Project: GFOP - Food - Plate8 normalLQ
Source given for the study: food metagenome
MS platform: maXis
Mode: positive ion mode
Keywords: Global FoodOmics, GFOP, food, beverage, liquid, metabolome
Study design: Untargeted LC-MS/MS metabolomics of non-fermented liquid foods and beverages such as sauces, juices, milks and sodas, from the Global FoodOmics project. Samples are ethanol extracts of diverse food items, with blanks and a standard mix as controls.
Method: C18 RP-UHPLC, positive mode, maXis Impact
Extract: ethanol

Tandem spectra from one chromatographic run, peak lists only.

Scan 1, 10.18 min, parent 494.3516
below 15%	214.253 / 242.287 / 336.800 / 492.500
above 50% of base peak	492.551 / 494.350

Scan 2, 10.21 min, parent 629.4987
below 15%	626.412 / 626.679 / 626.928 / 627.383
above 50% of base peak	629.497

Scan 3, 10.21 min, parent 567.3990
below 15%	133.086 / 203.051 / 282.278 / 289.163 / 310.309 / 563.382
above 50% of base peak	567.399

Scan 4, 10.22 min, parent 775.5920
below 15%	117.091 / 184.074 / 591.531 / 631.568 / 632.571
above 50% of base peak	775.591

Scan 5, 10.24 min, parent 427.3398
below 15%	203.053
above 50% of base peak	427.340

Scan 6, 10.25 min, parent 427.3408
below 15%	203.055 / 425.362
above 50% of base peak	427.340

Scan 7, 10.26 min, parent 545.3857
below 15%	85.099 / 542.458
15-50%	543.424
above 50% of base peak	545.385

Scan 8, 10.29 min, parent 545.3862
below 15%	89.061 / 133.086 / 203.055 / 543.306
15-50%	543.424
above 50% of base peak	545.385

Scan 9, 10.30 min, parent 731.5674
below 15%	117.089 / 124.999 / 185.075 / 212.200 / 265.249 / 337.274 / 339.290 / 340.294 / 390.284 / 587.538 / 591.537 / 592.537 / 728.992 / 729.235 / 729.482 / 729.734
15-50%	184.073
above 50% of base peak	731.567

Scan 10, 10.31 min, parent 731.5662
below 15%	185.075 / 212.202 / 337.275 / 339.290 / 340.293 / 390.274 / 587.543 / 589.556 / 591.535 / 592.543 / 593.544 / 729.238 / 729.482 / 729.594 / 729.730 / 729.997
15-50%	184.073
above 50% of base peak	731.566

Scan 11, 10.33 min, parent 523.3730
below 15%	133.084 / 190.903 / 203.053 / 382.333 / 467.545
above 50% of base peak	523.372

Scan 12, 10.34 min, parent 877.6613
below 15%	89.061 / 257.248 / 305.980 / 315.291 / 827.904 / 875.687
above 50% of base peak	877.661

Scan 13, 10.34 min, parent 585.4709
below 15%	195.122 / 203.051 / 475.996 / 558.015 / 559.026 / 582.408 / 582.907
above 50% of base peak	585.471

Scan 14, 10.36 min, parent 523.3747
below 15%	190.907
above 50% of base peak	523.372

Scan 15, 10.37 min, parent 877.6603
below 15%	117.093 / 257.247 / 305.981 / 835.562
above 50% of base peak	877.661

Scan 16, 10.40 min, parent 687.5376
below 15%	87.048 / 108.087 / 117.091 / 166.090 / 175.133 / 186.124 / 203.050 / 313.205 / 393.213 / 625.433 / 684.958 / 685.460 / 685.711 / 685.956
15-50%	685.210
above 50% of base peak	687.541

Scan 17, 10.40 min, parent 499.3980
below 15%	115.965 / 203.051 / 496.573 / 497.414
above 50% of base peak	499.399

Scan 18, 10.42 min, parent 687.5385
below 15%	115.065 / 117.093 / 133.086 / 144.082 / 203.053 / 233.178 / 389.251 / 438.288 / 451.249 / 554.359 / 567.332 / 684.960 / 685.210 / 685.464 / 685.712 / 685.962
above 50% of base peak	687.539

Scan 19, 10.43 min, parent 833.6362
below 15%	115.076 / 117.091 / 175.133 / 184.076 / 203.054 / 410.271 / 468.800 / 497.322 / 526.353 / 653.547 / 778.867 / 779.216
above 50% of base peak	833.633

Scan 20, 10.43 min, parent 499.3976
below 15%	203.054 / 496.570 / 497.422
above 50% of base peak	499.397

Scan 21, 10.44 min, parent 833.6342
below 15%	115.076 / 117.091 / 175.135 / 184.075 / 467.311 / 653.548 / 778.878
above 50% of base peak	833.635

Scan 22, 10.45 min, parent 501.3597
below 15%	203.052 / 240.231
15-50%	501.358
above 50% of base peak	499.398

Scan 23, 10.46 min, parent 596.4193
below 15%	203.054 / 325.266 / 593.516
above 50% of base peak	596.420

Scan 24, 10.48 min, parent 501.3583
below 15%	203.054 / 498.421 / 499.272
15-50%	501.358
above 50% of base peak	499.398

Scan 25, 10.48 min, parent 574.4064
below 15%	203.054 / 213.109 / 389.240 / 571.396 / 572.034 / 572.462
15-50%	571.455
above 50% of base peak	574.407

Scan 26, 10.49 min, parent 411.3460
below 15%	411.289
15-50%	411.478
above 50% of base peak	410.473 / 411.346

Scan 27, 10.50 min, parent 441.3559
below 15%	203.053 / 270.315 / 438.505 / 439.508
above 50% of base peak	441.356

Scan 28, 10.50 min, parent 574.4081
below 15%	235.178 / 333.192 / 563.389 / 571.052 / 571.398 / 572.039 / 572.456
15-50%	571.453
above 50% of base peak	574.406

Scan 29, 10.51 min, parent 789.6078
below 15%	86.098 / 89.060 / 124.999 / 185.077 / 186.077 / 321.284 / 603.537 / 604.540 / 605.550 / 743.998 / 786.020 / 786.602 / 787.521 / 787.608 / 787.765 / 788.022
above 50% of base peak	184.074 / 789.607

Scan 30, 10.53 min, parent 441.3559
below 15%	203.053 / 242.286 / 438.504 / 439.508
above 50% of base peak	441.355

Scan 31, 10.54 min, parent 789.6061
below 15%	108.088 / 117.090 / 125.001 / 175.134 / 185.077 / 186.078 / 321.281 / 339.296 / 603.535 / 604.539 / 605.538 / 743.746 / 786.606 / 787.604 / 787.778 / 788.025
15-50%	184.074
above 50% of base peak	789.608

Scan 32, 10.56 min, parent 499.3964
below 15%	203.052 / 496.571 / 497.577
above 50% of base peak	497.417 / 499.398

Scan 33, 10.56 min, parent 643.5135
below 15%	87.042 / 117.090 / 133.086 / 175.133 / 203.048 / 333.188 / 640.455 / 641.436
above 50% of base peak	643.514

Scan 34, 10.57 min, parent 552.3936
below 15%	203.053 / 240.230 / 325.271 / 549.489 / 550.410 / 550.516 / 550.629
above 50% of base peak	552.393

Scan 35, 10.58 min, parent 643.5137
below 15%	117.090 / 175.129 / 203.056 / 240.235 / 640.952
above 50% of base peak	643.513

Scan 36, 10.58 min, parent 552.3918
below 15%	89.061 / 203.051 / 240.234 / 289.167 / 311.260 / 550.422 / 550.628
above 50% of base peak	552.394

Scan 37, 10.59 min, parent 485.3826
below 15%	107.071
above 50% of base peak	485.383

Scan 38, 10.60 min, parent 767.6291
below 15%	89.059 / 115.075 / 117.092 / 164.005 / 184.071 / 233.176 / 631.560 / 764.995 / 765.036 / 765.619 / 765.761 / 765.864
15-50%	765.198 / 765.523 / 766.013
above 50% of base peak	764.191 / 764.528 / 764.859

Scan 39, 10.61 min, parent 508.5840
below 15%	203.054 / 338.383 / 340.397 / 341.404 / 368.415 / 381.334
above 50% of base peak	508.583

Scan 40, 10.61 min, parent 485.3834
below 15%	89.060 / 483.379
above 50% of base peak	485.383

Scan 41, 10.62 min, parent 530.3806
below 15%	203.052 / 366.108 / 528.383
15-50%	365.105 / 527.429 / 528.427
above 50% of base peak	530.379

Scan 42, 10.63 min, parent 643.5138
above 50% of base peak	643.514

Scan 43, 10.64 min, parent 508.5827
below 15%	203.057 / 312.364 / 340.391
above 50% of base peak	508.583

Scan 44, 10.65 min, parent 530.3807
below 15%	190.906 / 203.054 / 365.100 / 528.434
15-50%	527.430
above 50% of base peak	530.380

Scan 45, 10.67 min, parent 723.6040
below 15%	85.102 / 113.136 / 133.088 / 175.137 / 184.074 / 197.225 / 203.052 / 233.173 / 299.297 / 337.278 / 685.208 / 720.513 / 721.018
15-50%	721.484 / 721.595 / 721.731 / 721.982
above 50% of base peak	723.612

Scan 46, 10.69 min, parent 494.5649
below 15%	242.252 / 242.286 / 256.265 / 270.278 / 298.349 / 354.808
15-50%	492.553
above 50% of base peak	494.565

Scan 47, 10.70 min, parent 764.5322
below 15%	99.081 / 115.075 / 117.094 / 175.135 / 185.078 / 409.275 / 438.295 / 467.310 / 467.809 / 554.370 / 627.541 / 721.489 / 721.729 / 721.989
15-50%	762.583
above 50% of base peak	184.073 / 761.580 / 764.526

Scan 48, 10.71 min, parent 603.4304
below 15%	333.187 / 365.110 / 600.435 / 600.492 / 600.944 / 601.375
above 50% of base peak	601.462 / 603.428

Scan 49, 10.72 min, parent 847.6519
below 15%	99.082 / 99.118 / 115.074 / 117.090 / 213.223 / 233.176 / 257.249 / 295.262 / 605.542 / 802.033 / 802.542 / 802.798 / 843.564 / 844.055 / 844.561 / 844.703 / 845.056
above 50% of base peak	847.650

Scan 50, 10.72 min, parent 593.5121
below 15%	333.185 / 365.307 / 471.332 / 590.070 / 590.401 / 591.439
above 50% of base peak	593.514

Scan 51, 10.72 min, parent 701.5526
below 15%	117.092 / 175.132 / 184.075 / 190.902 / 203.052 / 339.292 / 365.108 / 405.408 / 468.308 / 554.374 / 663.449 / 698.487 / 698.605 / 698.988 / 699.491 / 699.717 / 699.976
above 50% of base peak	701.554

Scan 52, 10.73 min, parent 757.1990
below 15%	117.092 / 175.136 / 185.079 / 240.235 / 389.252 / 409.267 / 438.289 / 467.313 / 496.327 / 505.336 / 525.350 / 754.501 / 755.252 / 755.503
15-50%	754.756 / 755.003 / 755.641
above 50% of base peak	184.074

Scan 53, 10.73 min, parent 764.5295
below 15%	99.081 / 117.090 / 125.001 / 157.123 / 185.076 / 409.261 / 429.288 / 438.283 / 447.296 / 496.328 / 721.482 / 721.729 / 721.979 / 737.487
15-50%	762.583
above 50% of base peak	184.073 / 761.579 / 764.525

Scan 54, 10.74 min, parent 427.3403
below 15%	203.053 / 387.234
above 50% of base peak	427.340

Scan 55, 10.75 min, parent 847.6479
below 15%	99.082 / 117.091 / 175.135 / 177.114 / 295.266 / 301.275 / 802.292 / 802.540 / 802.780 / 843.555 / 843.684 / 844.057 / 844.566 / 844.696 / 845.068 / 845.601 / 845.684
above 50% of base peak	847.650

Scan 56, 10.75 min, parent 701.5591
below 15%	99.083 / 115.076 / 117.093 / 175.137 / 184.077 / 203.052 / 339.290 / 365.107 / 663.204 / 698.486 / 698.597 / 698.983 / 699.477 / 699.599 / 699.727 / 699.978
above 50% of base peak	701.556

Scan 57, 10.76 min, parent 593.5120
below 15%	177.118 / 203.051 / 365.306 / 366.307 / 393.349 / 590.067 / 590.403 / 590.736 / 591.435
above 50% of base peak	593.514

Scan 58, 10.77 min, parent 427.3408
below 15%	203.053
above 50% of base peak	427.340

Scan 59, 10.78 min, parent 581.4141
below 15%	203.054 / 257.256 / 282.271 / 310.305 / 558.019 / 578.417 / 578.926 / 579.424 / 579.520
15-50%	578.523
above 50% of base peak	581.414

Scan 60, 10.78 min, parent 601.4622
below 15%	117.090 / 203.053 / 365.104 / 389.252 / 599.489
above 50% of base peak	601.463

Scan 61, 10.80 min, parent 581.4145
below 15%	203.054 / 310.322 / 324.288 / 558.021 / 563.371 / 577.523 / 578.425 / 578.932 / 579.349 / 579.431 / 579.518
15-50%	578.520
above 50% of base peak	581.414

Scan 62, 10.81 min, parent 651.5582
below 15%	89.061 / 108.085 / 115.075 / 117.094 / 175.131 / 203.056 / 233.175 / 289.164 / 395.315 / 396.324 / 648.473 / 648.972 / 649.466
above 50% of base peak	651.556

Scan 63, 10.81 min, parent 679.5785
below 15%	71.086 / 108.088 / 117.090 / 203.050 / 213.224 / 255.268 / 284.815 / 351.225 / 389.238 / 395.322 / 525.353 / 676.003 / 676.979 / 677.989
15-50%	676.481 / 677.482 / 679.588
above 50% of base peak	677.569

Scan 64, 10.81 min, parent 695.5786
below 15%	85.101 / 115.073 / 117.092 / 133.083 / 157.121 / 175.131 / 190.901 / 203.054 / 255.268 / 295.259 / 313.313 / 495.394 / 599.510 / 692.389 / 693.400 / 693.468
above 50% of base peak	695.581

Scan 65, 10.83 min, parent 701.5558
below 15%	101.098 / 108.086 / 117.090 / 137.110 / 203.052 / 295.265 / 339.291 / 365.105 / 366.113 / 584.381 / 698.445 / 698.488 / 698.602 / 698.995 / 699.471 / 699.723 / 699.969
above 50% of base peak	701.556

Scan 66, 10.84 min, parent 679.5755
below 15%	59.053 / 85.103 / 87.047 / 117.093 / 197.228 / 203.052 / 255.270 / 313.311 / 395.307 / 421.930 / 675.499 / 676.974 / 677.436
15-50%	676.509
above 50% of base peak	677.569

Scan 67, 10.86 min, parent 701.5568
below 15%	115.075 / 117.091 / 175.132 / 190.904 / 203.052 / 295.261 / 296.271 / 339.287 / 365.110 / 497.331 / 698.011 / 698.493 / 698.600 / 699.476 / 699.605 / 699.724 / 699.971
above 50% of base peak	701.555

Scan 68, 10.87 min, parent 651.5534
below 15%	87.046 / 108.090 / 175.131 / 203.050 / 233.171 / 333.188 / 389.253 / 395.310 / 396.313 / 402.259 / 435.247 / 648.472 / 648.969 / 649.454 / 649.971
above 50% of base peak	651.554

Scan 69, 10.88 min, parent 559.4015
below 15%	106.064 / 557.354
above 50% of base peak	557.441 / 559.403

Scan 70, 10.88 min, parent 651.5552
below 15%	117.094 / 133.087 / 157.124 / 175.131 / 203.053 / 278.282 / 319.176 / 389.250 / 395.315 / 396.313 / 496.327 / 635.907 / 648.470 / 648.967 / 649.466
above 50% of base peak	651.555

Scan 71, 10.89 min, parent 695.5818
below 15%	117.091 / 133.089 / 175.133 / 190.903 / 197.223 / 203.052 / 295.264 / 313.198 / 333.186 / 388.247 / 467.362 / 652.190 / 692.399 / 692.588 / 693.395 / 693.461 / 693.542
above 50% of base peak	695.579

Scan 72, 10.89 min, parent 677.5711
below 15%	108.088 / 117.094 / 186.127 / 203.052 / 395.316 / 467.311 / 673.530 / 673.951 / 674.202 / 674.706 / 674.991 / 675.328
15-50%	674.502 / 675.505
above 50% of base peak	677.572

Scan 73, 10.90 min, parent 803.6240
below 15%	117.088 / 157.118 / 175.136 / 203.057 / 233.167 / 409.768 / 453.292 / 467.316 / 540.357 / 540.856 / 766.010 / 799.576 / 799.892 / 800.387 / 800.668 / 801.648 / 802.033
above 50% of base peak	803.624

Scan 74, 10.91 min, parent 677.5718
below 15%	117.093 / 203.054 / 315.183 / 395.313 / 396.324 / 447.280 / 518.672 / 673.963 / 674.202 / 674.455 / 674.495 / 674.703 / 674.952 / 674.998 / 675.212 / 675.384
15-50%	675.502
above 50% of base peak	677.571
